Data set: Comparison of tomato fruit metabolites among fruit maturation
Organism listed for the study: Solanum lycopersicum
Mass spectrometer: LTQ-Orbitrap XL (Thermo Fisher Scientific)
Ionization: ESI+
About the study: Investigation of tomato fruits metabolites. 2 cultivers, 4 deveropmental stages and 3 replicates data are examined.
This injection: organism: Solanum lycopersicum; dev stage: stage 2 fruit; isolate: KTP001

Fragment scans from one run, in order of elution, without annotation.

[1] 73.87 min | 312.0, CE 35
Large [30-100%]: [283.9,312.1,269.8,245.9]
Medium [10-30%]: [247.9,293.9]
Small [0-10%]: [203.9,205.8,211.0,295.1,246.9,248.9,209.9,176.9]

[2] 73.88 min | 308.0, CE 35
Large [30-100%]: [307.9,279.9,243.9,265.8]
Medium [10-30%]: [201.8]
Small [0-10%]: [244.9,290.1,208.0,209.0,174.9]

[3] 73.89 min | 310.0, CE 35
Large [30-100%]: [309.9,281.9,267.9,245.9]
Medium [10-30%]: [243.9,203.9]
Small [0-10%]: [292.0,246.9,209.0,201.9,245.1]

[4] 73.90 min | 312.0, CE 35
Large [30-100%]: [283.8,312.0,269.8]
Medium [10-30%]: [245.9,248.1,294.1]
Small [0-10%]: [203.9,247.0,205.8,295.0,176.9,209.0,210.8]

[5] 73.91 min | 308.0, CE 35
Large [30-100%]: [279.9,307.9,243.9,265.8]
Medium [10-30%]: [201.9]
Small [0-10%]: [245.0,209.0,290.0,207.9]

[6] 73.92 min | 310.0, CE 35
Large [30-100%]: [282.0,309.9,267.8,245.9]
Medium [10-30%]: [243.9,203.9]
Small [0-10%]: [201.8,245.3,247.1,291.9,207.9]

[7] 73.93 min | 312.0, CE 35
Large [30-100%]: [283.9,311.9,269.9,245.9]
Medium [10-30%]: [248.1,294.1,204.0]
Small [0-10%]: [247.1,205.9,242.0,210.9,295.0,284.8,209.1]

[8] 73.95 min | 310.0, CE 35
Large [30-100%]: [281.9,309.9,267.9,245.9]
Medium [10-30%]: [243.9,203.9]
Small [0-10%]: [246.9,201.9,209.0,292.0]

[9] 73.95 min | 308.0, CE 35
Large [30-100%]: [307.9,279.9,244.0,265.9]
Medium [10-30%]: [201.9]
Small [0-10%]: [245.0,290.0,208.0,209.1,174.9]

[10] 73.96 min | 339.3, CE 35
Large [30-100%]: [322.2,304.1]
Medium [10-30%]: [321.1]
Small [0-10%]: [227.2,255.2,269.1,283.3,240.2,213.1,149.0,241.2,199.1]

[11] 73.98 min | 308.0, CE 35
Large [30-100%]: [279.9,307.9,243.9,265.8]
Medium [10-30%]: [201.9]
Small [0-10%]: [245.0,209.0,290.1,207.9]

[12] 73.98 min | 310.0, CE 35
Large [30-100%]: [309.9,281.9,267.9,245.9]
Medium [10-30%]: [243.9]
Small [0-10%]: [203.9,292.0,247.0,245.3,201.9]

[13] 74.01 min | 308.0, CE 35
Large [30-100%]: [279.9,307.9,243.9,265.8]
Medium [10-30%]: [201.9]
Small [0-10%]: [245.0,290.1,208.0,209.0]

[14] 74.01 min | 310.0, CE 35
Large [30-100%]: [281.9,309.9,267.9,246.0]
Medium [10-30%]: [244.0,203.9]
Small [0-10%]: [201.9,292.3,245.2,247.0]

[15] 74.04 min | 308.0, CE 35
Large [30-100%]: [307.9,279.9,243.9,265.8]
Medium [10-30%]: [201.9]
Small [0-10%]: [290.1,245.0,207.9,209.0,174.9]

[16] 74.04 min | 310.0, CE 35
Large [30-100%]: [309.9,281.9,245.9,267.8]
Medium [10-30%]: [243.9,203.8]
Small [0-10%]: [201.8,292.0,246.9,207.9,209.0]

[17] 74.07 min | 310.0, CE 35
Large [30-100%]: [281.9,309.9,267.9,246.0]
Medium [10-30%]: [244.0]
Small [0-10%]: [203.9,201.9,247.1,292.0,208.0]

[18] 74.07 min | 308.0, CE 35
Large [30-100%]: [280.0,307.9,243.9,265.9]
Medium [10-30%]: [201.9]
Small [0-10%]: [245.0,290.1,208.0,209.0]

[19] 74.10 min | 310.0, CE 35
Large [30-100%]: [309.9,281.8,267.8,245.9]
Medium [10-30%]: [243.9,203.8]
Small [0-10%]: [201.9,292.1,246.9,209.0,208.1]

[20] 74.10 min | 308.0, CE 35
Large [30-100%]: [279.9,308.0,243.9,265.9]
Medium [10-30%]: [201.9]
Small [0-10%]: [244.9,289.9,209.0,208.0]

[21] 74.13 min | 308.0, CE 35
Large [30-100%]: [307.9,279.9,243.9,265.9]
Medium [10-30%]: [201.8]
Small [0-10%]: [245.0,209.0,290.1,208.0]

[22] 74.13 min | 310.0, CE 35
Large [30-100%]: [309.9,281.9,267.9,246.0]
Medium [10-30%]: [243.9,203.9]
Small [0-10%]: [202.0,292.1,247.0,245.0,208.0]

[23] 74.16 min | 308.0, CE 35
Large [30-100%]: [307.9,279.9,244.0,265.9]
Medium [10-30%]: [202.0]
Small [0-10%]: [290.1,244.9,209.0,175.0]

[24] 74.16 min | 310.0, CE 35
Large [30-100%]: [281.9,309.9,267.8,246.0]
Medium [10-30%]: [243.9,203.9]
Small [0-10%]: [246.9,201.9,292.1,245.1,208.0]

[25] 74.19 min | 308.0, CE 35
Large [30-100%]: [307.9,279.9,243.9,265.8]
Medium [10-30%]: [201.9]
Small [0-10%]: [245.0,290.0,208.0,209.0,281.0]

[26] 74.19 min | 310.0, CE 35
Large [30-100%]: [281.9,309.9,267.9,246.0]
Medium [10-30%]: [244.0,204.0]
Small [0-10%]: [247.0,201.8,245.2,292.0,209.1,208.1]

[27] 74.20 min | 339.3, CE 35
Large [30-100%]: [322.2,304.4]
Medium [10-30%]: [321.4,303.7]
Small [0-10%]: [212.2,241.2,269.2,227.2,240.1,255.1,283.2,199.2,148.9,213.3,198.1,226.2,185.1,150.0,164.1]

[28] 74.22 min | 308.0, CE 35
Large [30-100%]: [307.9,279.9,243.9,265.8]
Medium [10-30%]: [201.9]
Small [0-10%]: [245.0,290.0,208.9,208.1,174.9]

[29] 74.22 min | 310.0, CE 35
Large [30-100%]: [281.8,309.9,267.8,245.9]
Medium [10-30%]: [243.9]
Small [0-10%]: [204.0,247.0,292.0,245.2,201.9]

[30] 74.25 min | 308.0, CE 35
Large [30-100%]: [307.9,279.9,243.9,265.8]
Medium [10-30%]: [201.9]
Small [0-10%]: [245.0,290.1,209.0,208.0,174.8]

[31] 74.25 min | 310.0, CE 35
Large [30-100%]: [281.9,309.9,267.8,246.0]
Medium [10-30%]: [243.9,204.0]
Small [0-10%]: [201.9,245.2,247.0,292.1,210.0]

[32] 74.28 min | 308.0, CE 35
Large [30-100%]: [307.9,279.9,244.0,265.9]
Medium [10-30%]: [201.8]
Small [0-10%]: [290.1,245.0,209.0,208.0,174.9]

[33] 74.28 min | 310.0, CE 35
Large [30-100%]: [309.9,281.9,267.8,246.0]
Medium [10-30%]: [243.9]
Small [0-10%]: [203.8,247.0,201.9,292.0,209.0,245.2]

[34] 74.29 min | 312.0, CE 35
Large [30-100%]: [283.9,312.0,269.9,245.9]
Medium [10-30%]: [248.0,294.0]
Small [0-10%]: [203.8,246.9,205.9,295.0,211.2]

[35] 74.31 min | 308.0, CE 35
Large [30-100%]: [279.9,307.9,243.9,265.8]
Medium [10-30%]: [201.9]
Small [0-10%]: [244.9,290.1,207.9]

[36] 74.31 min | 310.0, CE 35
Large [30-100%]: [281.9,309.9,267.8,245.9]
Medium [10-30%]: [244.0,203.9]
Small [0-10%]: [201.8,247.1,292.1,209.0,208.0]

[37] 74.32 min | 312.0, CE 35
Large [30-100%]: [283.9,312.0,269.8]
Medium [10-30%]: [245.9,248.0,294.2,203.9]
Small [0-10%]: [246.9,205.7,295.3,252.1,209.9]

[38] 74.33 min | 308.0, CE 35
Large [30-100%]: [279.9,308.0,244.0,265.8]
Medium [10-30%]: [201.9]
Small [0-10%]: [245.0,290.1,208.1,209.0,174.8]

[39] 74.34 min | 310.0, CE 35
Large [30-100%]: [309.9,281.9,267.8,245.9]
Medium [10-30%]: [244.0]
Small [0-10%]: [203.9,201.9,247.1,292.1,245.0,208.0,209.0]

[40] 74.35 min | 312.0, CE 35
Large [30-100%]: [283.9,311.9,269.8,245.9]
Medium [10-30%]: [247.9,294.2,203.8]
Small [0-10%]: [246.9,113.7,205.8,270.8,267.1,295.1,280.9,209.8]
